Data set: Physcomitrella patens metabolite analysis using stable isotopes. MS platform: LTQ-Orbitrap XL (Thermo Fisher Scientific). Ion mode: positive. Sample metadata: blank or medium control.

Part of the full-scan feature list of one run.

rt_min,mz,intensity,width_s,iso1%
55.24,664.427,4.4e3,33,-
55.24,169.086,3.8e3,23,-
55.28,508.312,1.6e4,358,-
55.28,422.239,1.6e4,331,-
55.28,680.481,1.5e4,261,44
55.28,578.317,1.4e4,85,-
55.28,410.239,1.3e4,396,-
55.28,514.447,1.2e4,112,-
55.28,927.267,1.2e4,264,-
55.28,524.307,1.2e4,341,-
55.28,198.412,1.0e4,52,-
55.28,592.333,1.0e4,95,-
55.28,282.269,9.6e3,10,-
55.28,700.536,8.8e3,229,-
55.28,684.505,8.6e3,33,-
55.28,596.489,8.2e3,66,-
55.28,188.638,8.1e3,20,-
55.28,642.530,8.1e3,71,-
55.28,188.612,7.9e3,50,-
55.28,450.233,7.6e3,79,-
55.28,188.642,7.4e3,20,-
55.28,544.312,7.3e3,60,-
55.28,648.395,7.3e3,229,-
55.28,188.609,7.2e3,12,-
55.28,572.489,7.2e3,181,-
55.28,188.650,7.1e3,10,-
55.28,188.647,7.1e3,12,-
55.28,596.364,6.9e3,123,-
55.28,578.240,6.8e3,31,-
55.28,122.925,6.5e3,18,-
55.28,406.207,6.4e3,74,-
55.28,458.384,6.4e3,15,-
55.28,420.296,6.4e3,77,-
55.28,726.624,6.4e3,87,-
55.28,510.452,6.4e3,23,-
55.28,562.395,6.3e3,122,-
55.28,698.520,6.2e3,50,-
55.28,640.479,6.1e3,31,-
55.28,678.406,6.1e3,52,-
55.28,508.348,5.9e3,42,-
